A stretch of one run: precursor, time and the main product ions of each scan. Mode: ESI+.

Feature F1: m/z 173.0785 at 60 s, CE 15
  peak_mz        RA
 147.9957       999
 158.0248       905
 109.9536       843
 145.0725       843
 173.0793       843
  90.9021       780
 129.0717       656
  98.9501       614
  96.9602       593
 166.9623       531
 134.1511       518
  92.9006       500

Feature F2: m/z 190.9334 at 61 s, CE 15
  peak_mz        RA
 119.0679       999
 159.0666       940
 106.0653       705
 146.0626       705
 159.0726       685
 122.9670       627
  77.9349       548
 115.0533       548
 156.0631       548
 113.9541       525
 132.0383       509
 112.0567       470
 135.0436       470
  88.9576       450

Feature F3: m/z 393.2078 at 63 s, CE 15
  peak_mz        RA
 393.2079       999

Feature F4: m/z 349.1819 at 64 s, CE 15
  peak_mz        RA
 349.1817       999
 204.8305        10
 168.9268         7
 283.9270         7
 185.9978         6
 182.8817         6
 287.1137         6
 260.0817         6
 212.9178         6
 223.1541         6
 271.8737         6
 132.9011         5
 224.8288         5
 321.8674         5

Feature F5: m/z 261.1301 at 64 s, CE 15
  peak_mz        RA
 261.1290       999
 127.9912       126
 111.9963        98
  98.9758        65
 159.0150        56
 210.2465        49
 227.2835        39
 127.9959        38
 163.9636        37
  66.0062        36
 197.9210        34
 129.9849        33
 189.1399        33
 145.1538        32

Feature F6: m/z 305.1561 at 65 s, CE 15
  peak_mz        RA
 305.1558       999
 209.8709        18
 244.9014        15
 269.0757        15
 143.0180        13
 152.0040        13
 152.9976        13
 185.0925        13
 196.1534        13
 262.2925        12
 112.9670        11
 247.0220        11
 242.7401        11
 113.9751        10

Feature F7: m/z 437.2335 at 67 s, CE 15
  peak_mz        RA
 437.2332       999

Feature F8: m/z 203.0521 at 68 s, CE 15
  peak_mz        RA
 115.0533       999
 117.0564       846
 130.0650       818
 118.0645       643
 159.0940       612
 132.0828       590
 118.0684       538
  85.0271       454
  91.0551       424
 143.0736       424
  84.0825       379
  83.0157       333
  72.9375       288
  75.9535       272

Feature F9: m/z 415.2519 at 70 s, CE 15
  peak_mz        RA
 298.8586       999
 238.8968       869
 267.8663       847
 224.9862       825
 124.8992       782
 252.8218       739
 194.8633       652
 266.8430       608
 275.3133       608
 266.9773       586
 162.0937       543
 356.7686       543
 217.9852       521
 267.8017       521

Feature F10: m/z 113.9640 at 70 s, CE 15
  peak_mz        RA
  96.0081       999
  61.0906       777

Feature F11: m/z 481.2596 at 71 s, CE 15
  peak_mz        RA
 481.2597       999

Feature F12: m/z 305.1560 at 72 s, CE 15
  peak_mz        RA
 305.1562       999
 209.8741        55
 222.9420        37
 227.8870        33
 132.9049        32
 166.0862        27
 291.3387        25
 235.7567        24
 187.8698        21
 210.2454        21
 217.9873        21
 147.9081        20
 294.3386        20
 139.9537        18

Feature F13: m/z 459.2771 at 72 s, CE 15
  peak_mz        RA
  89.0601       999
 194.0892       896
 178.1162       879
 403.7901       775
 191.8423       740
 232.0646       723
 268.1322       655
 212.7717       637
 231.7999       637
 235.8704       620
 326.8594       620
 163.0969       603
 219.8672       603
  70.0361       586

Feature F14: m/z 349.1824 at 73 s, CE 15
  peak_mz        RA
 349.1812       999
 204.8318        38
 222.8423        33
 157.8454        25
 223.8447        24
 209.8732        21
 214.8329        21
 210.8791        20
 167.8723        19
 200.8361        18
 334.1026        18
 192.8657        17
 226.9196        17
 174.8604        17

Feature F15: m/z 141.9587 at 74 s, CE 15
  peak_mz        RA
  99.9611       999
  91.0531       615
  69.9192       608
  56.9392       502
 115.0535       410
 124.9006       384

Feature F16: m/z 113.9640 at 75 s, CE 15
  peak_mz        RA
  56.9363       999
  73.9561       796
 100.0588       733
 102.9248       699
  79.0148       621

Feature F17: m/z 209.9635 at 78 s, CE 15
  peak_mz        RA
 132.9048       999
 168.9226       484
 165.0662       432
 175.9254       380
 174.8558       268
 130.9111       247
 183.9311       246
 127.1056       237
 133.9232       216
 171.8732       216
 173.9295       185
 151.8667       165
 133.1355       161
 175.9978       144

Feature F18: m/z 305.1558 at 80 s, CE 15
  peak_mz        RA
 305.1566       999
 209.8712        43
 287.2351        35
 227.8813        33
 224.8701        16
 291.2847        15
  53.9599        14
 202.0427        14
 218.9042        13
 207.8728        13
 130.8969        12
 186.8922        12
 212.8736        12
 254.2812        12

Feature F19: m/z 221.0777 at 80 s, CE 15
  peak_mz        RA
 132.9050       999
  71.9411       581
 195.8987       480
 144.0739       465
 122.9138       436
 174.8062       407
 143.0726       403
 143.0690       307
  97.9330       291
 168.9284       291
 115.9820       276
 130.9807       276
 188.9149       276
 179.0799       247

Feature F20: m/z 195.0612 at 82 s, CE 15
  peak_mz        RA
 136.9322       999
 134.8976       603
 135.0463       379
 123.0133       327
 133.9076       327
 117.9299       276
 154.0905       258

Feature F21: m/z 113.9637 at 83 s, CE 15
  peak_mz        RA
  75.0923       999
  74.9833       962
  73.0138       925
  91.8724       845
  84.0313       814
  55.9445       777

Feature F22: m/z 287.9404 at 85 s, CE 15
  peak_mz        RA
 150.9152       999
 210.8802       664
 132.9043       610
 227.8866       329
 167.9149       310
 193.9200       278
 168.9290       275
 172.8545       272
 209.8488       266
 176.8956       259
 179.1411       228
 185.8777       228
 232.8589       209
 133.9135       196

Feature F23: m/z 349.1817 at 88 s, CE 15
  peak_mz        RA
 349.1816       999
 209.8741       230
 229.8720       129
 211.8750       128
 204.8310       109
  82.9739        99
 108.1296        98
 211.8846        90
 223.9219        88
 250.2026        87
 203.2030        85
 249.8334        72
 266.8344        72
 297.8772        66

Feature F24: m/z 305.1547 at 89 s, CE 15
  peak_mz        RA
 209.8729       999
 305.1572       839
 227.8849       569
 263.8985       290
  68.9656       261
 243.8986       256
 132.9771       238
 211.8698       238
 245.8522       232
 248.9010       226
 156.0440       215
 207.8470       215
 228.8842       215
 212.8703       197

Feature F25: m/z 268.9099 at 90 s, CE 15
  peak_mz        RA
 210.8816       999
 150.9156       824
 132.9037       571
 192.8705       566
 151.1423       437
 151.9240       373
 130.9792       359
 133.9028       352
 247.8642       331
  72.9372       324
 168.9281       321
 167.9201       305
 188.9082       289
 202.1295       289

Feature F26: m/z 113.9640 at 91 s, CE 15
  peak_mz        RA
 109.0466       999
  77.0353       520
  96.9364       422
 105.9539       338
  74.9685       324
  98.0743       310
  88.0936       281
  95.1237       267
  53.0176       239
 105.9716       211

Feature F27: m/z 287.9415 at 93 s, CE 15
  peak_mz        RA
 132.9040       999
 209.8741       641
 130.9821       462
 128.8729       378
 150.9135       333
 168.9233       327
 229.8772       303
 149.9034       301
 212.8698       237
 168.9760       224
 189.1562       205
 151.9245       186
 248.8838       186
 181.1348       167

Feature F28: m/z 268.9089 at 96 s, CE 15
  peak_mz        RA
 210.8814       999
 210.8762       831
 132.9048       823
 149.9087       817
 150.9151       701
 212.8732       383
 228.8908       383
 132.9007       329
 167.9158       324
 150.9404       304
 194.9380       304
 192.8723       275
 209.9037       275
 251.7652       260

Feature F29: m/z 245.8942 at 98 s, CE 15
  peak_mz        RA
 130.9112       999
 167.9150       511
 172.0156       351
 132.9013       341
 189.0435       330
 206.0448       309
 166.9323       298
 156.9855       277
 111.9981       224
 151.9892       224
 182.9341       224
 192.8669       210
 127.9956       202
 148.9218       202

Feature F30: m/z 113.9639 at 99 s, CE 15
  peak_mz        RA
 100.5501       999
  92.5870       629
 103.7141       602
  66.7844       506
  57.0114       493
  67.3608       438
  91.8556       397
  97.3021       370
  75.3079       313
  81.8647       309
 103.9039       274
  53.3993       260
 109.4547       228
  96.6076       215

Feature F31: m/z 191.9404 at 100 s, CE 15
  peak_mz        RA
 132.9035       999
 168.9290       630
 152.9114       333
 174.1343       315
 106.0540       252
 135.0619       243
 136.9321       225
 181.0463       207
 129.8976       171
 150.9111       171
 134.9455       153
 142.9638       144
 126.9516       135
 182.0095       135

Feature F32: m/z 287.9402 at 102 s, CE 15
  peak_mz        RA
 227.8845       999
 209.8743       749
 192.8698       674
 148.9214       566
 228.8793       541
 210.8790       530
 132.9018       433
 158.9725       385
 229.8739       385
 241.8420       385
 232.8286       373
 210.8678       361
 156.8887       349
 209.9691       349

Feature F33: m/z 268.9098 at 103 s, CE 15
  peak_mz        RA
 132.9036       999
 150.9157       568
 192.8718       399
 217.8748       345
 210.8793       221
 168.9268       218
 151.9138       186
 133.9132       166
 113.9763       147
 130.9772       135
 152.8959       120
  97.0483       116
 169.9190       116
 156.8914       115

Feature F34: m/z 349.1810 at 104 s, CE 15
  peak_mz        RA
 349.1832       999
 204.8350       415
 290.8529       176
 227.8867       146
 249.8345       116
 212.8701       106
 102.9486        97
 263.2740        97
 211.8696        94
 217.8655        92
 128.0485        84
 251.8287        77
 260.9460        77
 234.1012        74

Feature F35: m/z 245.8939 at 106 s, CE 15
  peak_mz        RA
 167.9126       999
 235.2831       973
 165.9209       946
 132.9056       927
 120.9549       868
 132.9013       650
 217.8819       579
 133.9131       545
 150.9164       500
 150.9406       500
 162.8790       500
  95.9694       473
 189.9489       473
 132.9817       438

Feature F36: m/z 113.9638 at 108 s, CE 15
  peak_mz        RA
  67.4606       999
  66.1115       912
  60.1282       825
  70.7771       717
  63.4985       630
  53.4000       586
 105.7302       492
 109.2512       472
  61.1419       452
  75.5255       369
  87.8542       369
 103.2731       348
  73.8057       343
  56.0303       326

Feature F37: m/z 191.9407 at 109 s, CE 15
  peak_mz        RA
 132.9046       999
 135.0444       588
 107.0475       479
 134.8997       293
 111.1057       227
  77.0367       176
 165.9138       160
 150.9120       151
 106.0672       126

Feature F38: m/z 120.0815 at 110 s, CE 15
  peak_mz        RA
 107.0896       999
 120.0791       909
 120.0839       745
 110.0595       501

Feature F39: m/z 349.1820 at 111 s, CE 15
  peak_mz        RA
 349.1804       999
 336.9246        50
 209.8741        43
 152.1072        39
 237.0874        37
 278.8382        36
 211.8691        35
 168.9318        34
 204.8319        32
 136.0659        31
 249.8276        29
 286.0112        27
 205.2375        26
 120.0911        26

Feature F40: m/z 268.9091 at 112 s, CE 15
  peak_mz        RA
 210.8811       999
 132.9017       896
 210.8765       521
 149.9065       509
 150.9152       477
 167.9136       420
 230.0198       355
 135.0283       347
 176.0689       347
 168.9251       331
 175.9028       307
  85.0854       259
 108.9590       242
 194.9058       234

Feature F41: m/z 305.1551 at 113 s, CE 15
  peak_mz        RA
 305.1564       999
 209.8715       337
 209.8763       253
 227.8847       193
 207.8795       177
 169.0788       103
 243.8972        69
 286.0222        69
 219.8565        57
 207.8684        54
 209.8994        50
 210.8720        50
 109.9838        48
 208.8772        48

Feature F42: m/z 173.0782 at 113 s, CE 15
  peak_mz        RA
  96.9619       999
 143.0735       368
 132.0433       210
 138.9509       210

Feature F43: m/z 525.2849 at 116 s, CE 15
  peak_mz        RA
 525.2850       999

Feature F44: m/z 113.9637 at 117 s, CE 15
  peak_mz        RA
  70.0654       999
  55.7319       935
  91.0529       709

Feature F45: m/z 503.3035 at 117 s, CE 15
  peak_mz        RA
 245.8465       999
 341.7638       819
 377.0498       759
 362.9698       639
 403.7377       639
 310.8445       619
 185.8388       598
 344.7752       579
 249.9950       559
 422.7822       559
 270.1365       539
 273.8562       539
 418.2585       539
 444.4479       539

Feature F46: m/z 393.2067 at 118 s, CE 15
  peak_mz        RA
 393.2073       999
 132.9009        11
 252.2838        11
 155.0816        10
 291.8824         9
  84.9592         9
 245.1054         9
 275.8000         9
 183.0368         8
 222.8347         8
 272.9283         8
 297.7609         8
 266.0899         8
 304.7557         8

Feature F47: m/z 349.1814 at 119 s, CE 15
  peak_mz        RA
 349.1816       999

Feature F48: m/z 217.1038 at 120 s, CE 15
  peak_mz        RA
 217.1032       999
 121.0884       238
  94.0255       182
 132.9689       177
 134.9850       169
 174.0549       151
 204.0761       121
 115.0566       112
 135.0637       104
 114.9692        82
 159.1051        82
  72.9371        78
  97.9668        74
 132.9049        74

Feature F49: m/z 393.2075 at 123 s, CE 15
  peak_mz        RA
 393.2074       999

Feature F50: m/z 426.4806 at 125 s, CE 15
  peak_mz        RA
 159.0940       999
 265.7940       917
  84.0807       821
 216.0074       794
 167.9769       780
 264.7992       739
 131.9100       600
 204.2448       575
 147.1110       561
 287.1724       534
  85.0451       533
 302.9349       506
 221.0709       452
 240.0102       452

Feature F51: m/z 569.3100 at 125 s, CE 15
  peak_mz        RA
 569.3026       999
 267.0187       884
 466.2299       737
 370.2862       557
 249.0595       540
 141.1033       524
 312.0982       524
 550.2296       524
 496.6779       508
 279.8609       491
 328.7707       491
 187.0891       475
 557.2992       459
  86.0964       458

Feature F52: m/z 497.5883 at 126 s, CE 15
  peak_mz        RA
 211.1597       999
 235.0084       731
 348.7954       656
 180.1086       641
 392.7701       597
 395.8527       581
 239.0719       477
 246.9685       432
 303.1136       388
 250.1153       358
 374.9771       358
 183.1098       343
 271.0723       328
 342.1356       328

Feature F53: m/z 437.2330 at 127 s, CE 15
  peak_mz        RA
 437.2331       999

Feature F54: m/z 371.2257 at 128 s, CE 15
  peak_mz        RA
 194.1165       999
 256.8665       982
 150.9456       949
 235.1391       799
 238.9460       782
 151.9786       649
 298.9161       599
  87.0419       533
 168.1005       483
 175.1221       483
 288.0577       483
 292.8037       466
  80.0454       450
 242.9035       450

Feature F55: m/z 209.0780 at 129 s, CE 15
  peak_mz        RA
 149.9051       999
 132.9034       440
 150.9133       236
 128.9871       199
 145.0451       199
 152.9895       181
 209.0759       170
 167.9158       157
 134.0639       134
 168.0318       134
 178.0740       120
  85.9322       116
  82.9778       101
  84.9604       100

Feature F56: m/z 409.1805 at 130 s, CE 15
  peak_mz        RA
 174.0238       999
 306.1783       863
 111.0541       796
 220.0467       796
 216.1095       660
 211.0544       644
 334.2421       644
 183.0808       610
 345.0168       610
 125.0730       593
 165.1285       593
 247.1043       593
 233.0671       576
 130.9155       559

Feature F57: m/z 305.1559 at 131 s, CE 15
  peak_mz        RA
 305.1561       999
 209.8733        16
 167.8186         6
 227.8826         5

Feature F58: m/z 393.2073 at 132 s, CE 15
  peak_mz        RA
 393.2068       999
 380.6742         6

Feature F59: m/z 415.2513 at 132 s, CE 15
  peak_mz        RA
 249.8328       999
 398.2620       999
 147.9920       966
  87.0439       849
 330.0644       799
 356.7959       799
 210.1064       749
 327.8134       733
 296.0951       716
 351.8039       716
 349.1885       682
 392.1036       649
  89.0599       633
 107.9868       599

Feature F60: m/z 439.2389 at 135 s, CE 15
  peak_mz        RA
 439.2419       999
 439.2330       342
 265.1431       114
 366.9295        96
 191.0788        92
 296.2010        84
 385.7216        78
 201.9172        76
 197.0536        76
 237.1346        68
 348.2402        66
 363.8608        64
 166.0069        62
 200.1168        58

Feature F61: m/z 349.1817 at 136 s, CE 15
  peak_mz        RA
 349.1818       999

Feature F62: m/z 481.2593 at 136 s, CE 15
  peak_mz        RA
 481.2592       999

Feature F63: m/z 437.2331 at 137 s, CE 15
  peak_mz        RA
 437.2330       999
 283.1806         8

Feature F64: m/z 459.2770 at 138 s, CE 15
  peak_mz        RA
 353.2033       999
 421.2036       717
 120.0852       646
 308.0284       611
 190.0780       517
  89.0592       494
 104.1088       482
 214.8714       470
 252.1382       459
 421.1259       459
 425.8781       447
 393.3057       400
 239.0866       353
 224.0721       341

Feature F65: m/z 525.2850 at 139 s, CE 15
  peak_mz        RA
 525.2849       999

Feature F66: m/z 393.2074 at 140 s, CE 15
  peak_mz        RA
 393.2072       999

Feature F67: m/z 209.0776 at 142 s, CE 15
  peak_mz        RA
 149.9073       999
 132.9036       552
 150.9160       251
 141.0242       220
 117.0709       153
 163.0555       143
 178.1383       143
 167.9164       134
 139.9948       129
 150.9095       117
 148.9903       110
 151.9133       110
 142.9271       105
 126.0140        95

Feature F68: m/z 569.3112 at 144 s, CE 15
  peak_mz        RA
 569.3111       999

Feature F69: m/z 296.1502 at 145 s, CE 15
  peak_mz        RA
 211.8843       999
 277.2510       904
 107.0496       729
 225.7851       714
 113.0594       666
 137.9741       666
 237.8724       523
 213.9719       476
 240.0068       460
 254.8739       460
 156.8148       459
 170.0586       444
 151.9892       428
 166.9312       428

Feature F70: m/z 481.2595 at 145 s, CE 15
  peak_mz        RA
 481.2595       999
 250.1266        20
 325.8474        17
 453.7763        17
 330.2968        16
 439.0829        16
 265.8125        15
 314.1247        15
 364.7307        13
 249.9469        12
 312.2296        12
 468.7109        12
 453.1755        12
 281.0157        12

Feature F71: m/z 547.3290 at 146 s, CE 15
  peak_mz        RA
 481.2579       999
 379.8305       711
 423.7158       566
 387.0930       422
 323.8611       371
 290.9719       350
 243.8769       340
 402.7536       340
 454.0199       340
 421.0228       330
 493.1621       330
 404.7073       319
 165.9915       309
 391.3141       309

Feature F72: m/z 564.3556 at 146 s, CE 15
  peak_mz        RA
  89.0597       999
 156.0646       999
 547.3335       955
 512.2137       910
 307.7697       866
 516.2072       799
 387.1530       777
 530.6936       755
 165.0205       710
 204.0531       710
 323.0490       710
 483.9823       710
 325.8092       666
 433.4452       666

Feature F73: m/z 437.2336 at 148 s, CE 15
  peak_mz        RA
 437.2336       999

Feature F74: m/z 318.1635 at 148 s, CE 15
  peak_mz        RA
 151.9235       999
 224.0021       999
 300.7523       999
 195.9752       842
 185.8667       764
 315.7577       725
 217.9911       646
 136.9701       627
 246.1982       607
  98.9697       588
 132.9715       568
 248.8973       548
 227.8827       529
 304.2901       529

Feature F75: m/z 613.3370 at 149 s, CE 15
  peak_mz        RA
 613.3369       999

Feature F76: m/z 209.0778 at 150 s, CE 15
  peak_mz        RA
 150.9122       999
 132.9014       991
 132.9052       968
 149.9049       761
  72.9372       697
 139.0750       565
 150.9185       513
 103.0568       473
 120.9547       447
 104.9607       408
 140.9858       329
 141.9807       302
 167.9220       234
 201.0894       224

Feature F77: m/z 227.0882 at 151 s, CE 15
  peak_mz        RA
 139.0073       999
 149.9064       784
 133.1682       721
 120.9950       658
 149.1076       658
  56.9458       640
 132.9761       619
 216.1096       619
 152.9431       531
 144.9567       506
 183.0393       455
  56.0865       387
 121.9520       378
 111.0772       375

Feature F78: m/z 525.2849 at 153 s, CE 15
  peak_mz        RA
 525.2838       999
 346.2593        21
 193.9486        21
 241.0981        17
 394.6910        17
 248.9389        15
 352.7228        15
 296.9885        15
 443.6853        15
 492.7159        14
 334.1024        13
 232.0084        12
 240.8848        12
 224.9303        10

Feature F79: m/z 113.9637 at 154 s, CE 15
  peak_mz        RA
  66.7005       999
  92.1340       789

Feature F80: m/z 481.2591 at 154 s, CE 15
  peak_mz        RA
 481.2595       999

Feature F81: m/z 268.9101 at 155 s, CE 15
  peak_mz        RA
 137.9787       999
 121.9798       951
 194.0011       630
 175.0394       500
 211.0662       464
 159.9973       452
 175.0076       404
 101.9801       380
 155.9839       380
 157.8751       345
 188.8805       345
 140.8781       333
 195.0646       332
 138.9638       309

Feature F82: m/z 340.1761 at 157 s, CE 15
  peak_mz        RA
 204.1909       999
 147.9988       539
 208.8810       523
 246.0200       522
 272.9711       507
 109.9824       505
 170.9975       476
 268.8315       476
 111.9657       460
 161.0274       460
 302.0873       460
 260.9846       444
 187.0810       428
 215.0217       412

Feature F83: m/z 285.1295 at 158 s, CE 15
  peak_mz        RA
 209.8737       999
 227.8869       210
 227.8807       192
 146.0084       185
 210.8814       185
 153.8892       117
 178.0058       112
 207.8756       110
 210.8721       104
 154.9073       102
 201.0328       102
 225.8930        97
 194.8725        91
 160.9948        89

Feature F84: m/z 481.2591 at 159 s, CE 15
  peak_mz        RA
 481.2581       999
  67.0174        46
 180.0790        39
 171.8368        37
 424.7531        36
 403.3243        32
 438.2258        32
 120.8687        31
 325.8282        29
 452.0549        29
 422.9174        28
 244.2712        27
 402.7455        27
 421.4091        27

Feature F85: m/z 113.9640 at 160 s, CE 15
  peak_mz        RA
  66.7113       999
  51.0877       714
  65.2879       714
 110.9552       666

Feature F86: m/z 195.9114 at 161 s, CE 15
  peak_mz        RA
  98.9536       999
 137.0507       918
 107.0511       810
 126.9684       756
 150.0456       756
 106.9886       486
 136.0460       486
 153.0702       432
  85.8722       405
  98.9620       378

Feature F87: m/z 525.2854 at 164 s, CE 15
  peak_mz        RA
 525.2857       999
 525.3956         7

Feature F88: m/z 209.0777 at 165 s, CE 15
  peak_mz        RA
 132.9031       999
 149.9078       933
 179.9250       315
 167.9160       264
 138.9612       239
 138.1277       198
 103.9449       193
 122.9466       168
 123.9953       147
  98.9762       112
 151.9020       107
 183.9525       102
 169.9076       101
 150.9133        81

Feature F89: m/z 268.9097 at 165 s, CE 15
  peak_mz        RA
 127.9966       999
 165.1129       912
 145.0202       764
 229.0396       616
 198.9303       604
 174.0713       445
 227.1023       445
 233.0700       444
 238.1280       433
  81.9583       422
 202.0146       422
  94.0650       410
 249.1589       410
 130.9081       399

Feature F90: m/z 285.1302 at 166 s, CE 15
  peak_mz        RA
 209.8725       999
 227.8801       391
 130.0880       169
 133.9795       169
 165.9677       165
 197.0236       165
 245.8930       155
 122.9775       149
 184.0035       139
 150.9053       129
 178.0105       126
  95.9652       122
 113.9426       122
 210.8755       109

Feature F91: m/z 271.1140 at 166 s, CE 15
  peak_mz        RA
 189.0436       999
 133.9779       970
 163.9899       780
 249.1174       640
 240.1107       560
 135.9973       530
 191.9388       530
 227.1071       490
 178.0101       450
 183.0794       450
 188.0419       440
 220.1789       430
 255.8771       350
 132.9059       330

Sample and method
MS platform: Waters SYNAPT G2-S
